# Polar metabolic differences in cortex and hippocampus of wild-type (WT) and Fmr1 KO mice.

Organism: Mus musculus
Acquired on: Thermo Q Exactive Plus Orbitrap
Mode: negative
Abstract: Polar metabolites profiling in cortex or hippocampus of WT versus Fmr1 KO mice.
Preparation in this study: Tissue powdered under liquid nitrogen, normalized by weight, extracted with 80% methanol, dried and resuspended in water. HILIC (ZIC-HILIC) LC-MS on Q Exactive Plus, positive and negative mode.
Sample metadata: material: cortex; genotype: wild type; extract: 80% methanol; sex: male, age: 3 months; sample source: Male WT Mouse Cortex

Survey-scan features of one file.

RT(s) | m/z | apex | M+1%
124 | 236.093 | 3.4e5 | 19
124 | 549.848 | 3.1e5 | -
124 | 549.447 | 3.0e5 | -
124 | 550.049 | 2.6e5 | -
124 | 381.124 | 2.3e5 | 15
124 | 687.311 | 2.1e5 | 59
124 | 531.260 | 1.9e5 | -
124 | 479.302 | 1.7e5 | -
124 | 202.108 | 1.6e5 | -
124 | 555.254 | 1.5e5 | -
124 | 558.451 | 1.4e5 | -
124 | 79.781 | 1.4e5 | -
124 | 352.134 | 1.3e5 | -
124 | 273.092 | 1.2e5 | -
124 | 188.038 | 1.2e5 | -
124 | 261.134 | 1.1e5 | -
124 | 391.199 | 1.0e5 | 24
124 | 134.046 | 9.3e4 | -
124 | 697.814 | 8.9e4 | 80
124 | 676.808 | 8.9e4 | -
124 | 271.192 | 8.7e4 | -
124 | 618.534 | 7.9e4 | -
124 | 694.068 | 7.8e4 | 77
124 | 563.456 | 7.8e4 | -
124 | 207.012 | 7.3e4 | -
124 | 451.307 | 7.2e4 | -
124 | 225.149 | 6.8e4 | -
124 | 610.538 | 6.5e4 | -
124 | 243.160 | 6.5e4 | -
124 | 330.149 | 6.4e4 | -
124 | 273.128 | 6.3e4 | -
124 | 257.176 | 5.7e4 | -
124 | 417.213 | 5.7e4 | -
124 | 500.207 | 5.5e4 | -
124 | 566.653 | 5.1e4 | -
124 | 315.182 | 5.1e4 | -
124 | 243.135 | 4.9e4 | -
124 | 566.252 | 4.6e4 | -
124 | 239.104 | 4.6e4 | -
124 | 404.673 | 4.6e4 | -
124 | 247.112 | 4.5e4 | -
124 | 645.330 | 4.1e4 | -
124 | 329.118 | 4.0e4 | -
124 | 233.095 | 3.8e4 | -
124 | 357.215 | 3.8e4 | -
124 | 301.166 | 3.6e4 | -
125 | 527.284 | 2.4e5 | 24
125 | 460.176 | 1.8e5 | 15
125 | 306.077 | 1.0e5 | -
125 | 697.563 | 1.0e5 | 132
125 | 550.250 | 8.2e4 | -
125 | 628.302 | 7.7e4 | 107
125 | 563.656 | 7.6e4 | -
125 | 476.208 | 6.4e4 | -
125 | 607.283 | 5.4e4 | -
125 | 344.183 | 5.0e4 | -
125 | 239.147 | 4.2e4 | -
125 | 650.254 | 4.2e4 | -
125 | 437.291 | 3.7e4 | -
126 | 409.155 | 1.3e5 | 21
126 | 694.319 | 8.5e4 | -
126 | 342.167 | 5.8e4 | -
126 | 605.539 | 5.3e4 | -
126 | 925.479 | 5.2e4 | -
126 | 456.181 | 4.8e4 | -
127 | 728.153 | 7.0e4 | -
127 | 217.065 | 4.9e4 | -
127 | 277.123 | 3.9e4 | -
130 | 164.082 | 4.5e4 | -
132 | 820.572 | 5.9e4 | 45
133 | 91.029 | 3.1e5 | -
133 | 229.029 | 6.4e4 | -
133 | 94.992 | 3.8e4 | -
133 | 806.547 | 3.6e4 | -
134 | 216.089 | 6.7e4 | -
134 | 166.061 | 5.7e4 | -
134 | 165.077 | 4.6e4 | -
134 | 135.067 | 4.6e4 | -
134 | 158.071 | 4.4e4 | -
134 | 150.030 | 4.4e4 | -
134 | 142.040 | 4.0e4 | -
134 | 196.062 | 3.8e4 | -
134 | 191.093 | 3.8e4 | -
134 | 108.038 | 3.8e4 | -
136 | 928.471 | 6.4e4 | -
137 | 134.006 | 1.6e5 | -
139 | 91.029 | 3.2e5 | -
139 | 213.963 | 2.2e5 | 9
139 | 209.990 | 4.1e4 | -
140 | 220.065 | 1.1e5 | 17
140 | 172.991 | 5.1e4 | -
142 | 174.022 | 5.9e4 | -
142 | 123.901 | 3.8e4 | -
143 | 131.070 | 1.7e5 | -
143 | 196.010 | 8.3e4 | -
145 | 91.029 | 3.7e5 | -
145 | 930.484 | 4.7e4 | -
146 | 130.040 | 3.6e5 | 8
146 | 138.019 | 6.4e4 | -
148 | 118.040 | 3.9e5 | -
